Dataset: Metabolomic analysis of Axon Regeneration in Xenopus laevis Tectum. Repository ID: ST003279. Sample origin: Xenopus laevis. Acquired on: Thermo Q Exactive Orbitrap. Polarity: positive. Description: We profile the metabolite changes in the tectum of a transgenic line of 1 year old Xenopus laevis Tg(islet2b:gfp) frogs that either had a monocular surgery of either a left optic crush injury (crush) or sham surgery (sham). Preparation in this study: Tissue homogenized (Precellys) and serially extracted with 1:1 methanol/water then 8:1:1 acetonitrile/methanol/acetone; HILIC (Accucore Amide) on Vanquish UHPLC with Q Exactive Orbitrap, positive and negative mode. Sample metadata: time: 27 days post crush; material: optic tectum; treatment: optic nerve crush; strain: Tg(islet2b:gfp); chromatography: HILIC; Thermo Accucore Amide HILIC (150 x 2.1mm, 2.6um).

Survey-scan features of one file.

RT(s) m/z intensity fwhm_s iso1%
127 532.383 1.2e6 7 -
127 103.095 1.2e6 4 -
127 203.175 1.2e6 4 -
127 118.086 1.2e6 7 -
127 673.339 1.1e6 4 30
127 102.128 1.1e6 4 -
127 696.436 9.9e5 4 29
127 123.079 9.6e5 4 -
127 139.123 9.6e5 4 -
127 132.102 9.2e5 4 -
127 100.112 9.0e5 4 -
127 326.377 8.2e5 4 18
127 228.268 7.9e5 4 -
127 116.107 7.7e5 4 -
127 597.339 7.6e5 4 27
127 155.144 7.4e5 4 -
131 74.097 5.2e6 8 -
134 74.097 9.1e5 5 -
139 136.062 1.2e6 4 5
140 104.107 1.5e7 5 6
140 105.042 3.6e6 4 5
140 102.091 2.5e6 3 8
140 83.061 1.9e6 4 4
140 79.990 1.5e6 4 -
140 146.117 1.0e6 4 8
147 284.330 4.0e7 4 20
147 332.330 1.2e7 3 24
147 74.097 1.1e7 4 4
147 102.092 9.1e6 3 6
147 105.043 5.2e6 3 4
147 304.299 5.0e6 4 21
147 83.061 3.8e6 3 4
147 88.113 3.5e6 3 -
147 256.299 3.3e6 4 18
147 360.361 3.3e6 4 26
147 298.310 2.4e6 4 20
147 105.111 2.3e6 3 -
147 146.117 1.9e6 4 9
147 167.154 1.7e6 4 11
147 79.990 1.6e6 3 -
147 113.107 1.6e6 4 6
147 337.240 1.3e6 4 9
147 279.093 1.1e6 4 20
147 300.325 9.8e5 4 20
147 87.100 9.0e5 3 -
147 316.211 8.7e5 4 15
147 282.315 8.5e5 4 24
147 95.061 8.1e5 3 -
147 263.088 7.6e5 4 -
147 318.291 7.3e5 4 20
147 346.309 7.2e5 4 22
148 104.107 1.2e7 4 -
156 284.330 6.3e7 4 21
156 332.330 1.6e7 4 25
156 304.299 8.1e6 4 23
156 256.299 5.8e6 4 19
156 298.310 4.4e6 4 19
156 360.361 4.2e6 4 28
156 146.117 4.1e6 4 8
156 167.154 3.6e6 4 10
156 86.097 3.5e6 4 -
156 105.043 2.7e6 4 -
156 113.107 2.6e6 4 7
156 102.092 2.2e6 4 5
156 337.240 2.2e6 4 9
156 279.093 1.8e6 4 20
156 300.325 1.8e6 4 18
156 282.315 1.5e6 4 18
156 316.211 1.5e6 4 14
156 136.062 1.4e6 4 5
156 263.088 1.4e6 4 18
156 233.201 1.2e6 4 15
156 344.227 1.1e6 4 15
156 346.309 1.1e6 4 23
156 217.104 1.1e6 4 7
156 388.253 1.1e6 4 -
156 318.291 1.1e6 4 21
156 305.156 1.0e6 4 15
156 261.130 1.0e6 4 11
156 300.201 9.5e5 4 13
156 272.258 8.8e5 4 13
156 125.107 8.8e5 4 9
156 118.123 8.7e5 4 -
156 273.167 8.3e5 4 14
156 118.086 7.6e5 4 -
156 105.111 7.4e5 4 -
156 88.112 7.3e5 4 -
156 353.144 7.2e5 4 31
158 104.107 2.6e6 4 -
164 284.330 1.0e8 5 20
164 332.330 2.3e7 5 25
164 104.107 2.2e7 4 10
164 304.299 1.3e7 5 23
164 256.299 9.3e6 5 18
164 137.046 7.5e6 4 5
164 298.310 7.5e6 5 20
164 360.361 5.9e6 5 27
164 86.097 5.4e6 4 13
164 146.117 5.4e6 4 7
164 167.154 5.1e6 4 11
164 113.107 3.8e6 5 6
164 102.092 3.8e6 4 12
164 337.240 3.1e6 5 10
164 300.325 3.1e6 5 20
164 182.103 2.9e6 5 7
164 282.315 2.3e6 4 18
164 279.093 2.1e6 5 19
164 233.201 2.1e6 5 16
164 316.211 1.9e6 4 15
164 263.088 1.9e6 4 20
164 318.291 1.9e6 5 19
164 346.310 1.8e6 5 22
164 272.258 1.6e6 5 14
164 136.062 1.5e6 4 -
164 344.227 1.5e6 6 13
164 217.104 1.5e6 4 8
164 305.156 1.4e6 4 15
164 432.279 1.4e6 6 18
164 118.086 1.4e6 4 -
164 388.253 1.4e6 6 18
164 476.305 1.3e6 6 21
164 261.130 1.3e6 4 10
164 353.144 1.3e6 4 23
164 520.331 1.2e6 6 24
164 300.201 1.2e6 5 14
164 125.107 1.1e6 4 9
164 118.123 1.1e6 4 -
164 372.242 1.1e6 6 23
164 564.357 1.0e6 6 -
164 342.336 1.0e6 5 24
164 273.167 1.0e6 4 11
164 228.268 1.0e6 5 17
164 365.156 9.7e5 4 12
164 608.383 9.5e5 6 28
164 358.227 9.5e5 6 29
164 349.182 9.0e5 4 14
164 326.377 8.8e5 5 27
164 318.278 8.8e5 4 19
164 696.436 8.4e5 6 32
164 652.410 8.3e5 6 34
164 321.130 8.2e5 4 -
164 132.102 8.0e5 4 -
164 409.182 7.8e5 4 21
164 139.123 7.7e5 4 -
164 277.113 7.6e5 4 16
164 576.409 7.5e5 6 30
164 314.304 7.4e5 5 21
164 141.138 7.3e5 5 -
164 453.209 7.3e5 5 20
164 203.175 7.2e5 5 -
166 74.097 8.7e6 5 4
166 105.043 6.7e6 5 4
166 83.061 4.0e6 4 4
166 88.113 2.6e6 4 -
166 79.990 2.3e6 5 -
166 100.112 1.0e6 5 -
166 95.061 8.4e5 4 -
174 104.107 7.1e6 4 5
174 332.330 5.3e6 5 24
174 256.299 2.6e6 4 -
174 137.046 2.5e6 4 5
174 86.097 2.3e6 4 6
174 298.310 2.1e6 5 -
174 102.092 1.6e6 4 5
174 360.361 1.3e6 5 -
174 105.042 1.1e6 3 -
174 182.103 1.0e6 4 7
174 300.325 9.7e5 4 -
174 167.154 9.6e5 4 -
174 146.117 9.5e5 4 8
174 113.107 9.3e5 5 6
174 83.061 8.1e5 3 -
182 104.107 2.4e6 9 -
184 104.107 6.4e6 4 -
184 137.046 4.0e6 3 5
184 167.154 3.0e6 3 10
184 146.117 2.8e6 3 -
184 113.108 2.3e6 3 -
184 233.201 1.9e6 4 -
184 130.159 1.3e6 4 -
184 217.104 1.1e6 3 -
184 86.097 9.9e5 5 -
184 118.086 9.3e5 3 -
184 102.092 9.1e5 4 -
184 305.156 8.4e5 3 -
184 273.167 7.9e5 3 -
184 261.130 7.5e5 3 -
185 284.330 7.4e7 4 21
185 104.107 2.7e7 3 5
185 332.330 1.2e7 4 24
185 74.097 9.1e6 4 4
185 304.299 8.9e6 4 24
185 256.299 7.0e6 4 18
185 298.310 5.4e6 4 19
185 105.043 3.0e6 4 4
185 83.061 3.0e6 4 -
185 360.362 2.8e6 4 26
185 100.112 2.5e6 4 7
185 300.325 2.4e6 4 18
185 88.113 1.9e6 4 -
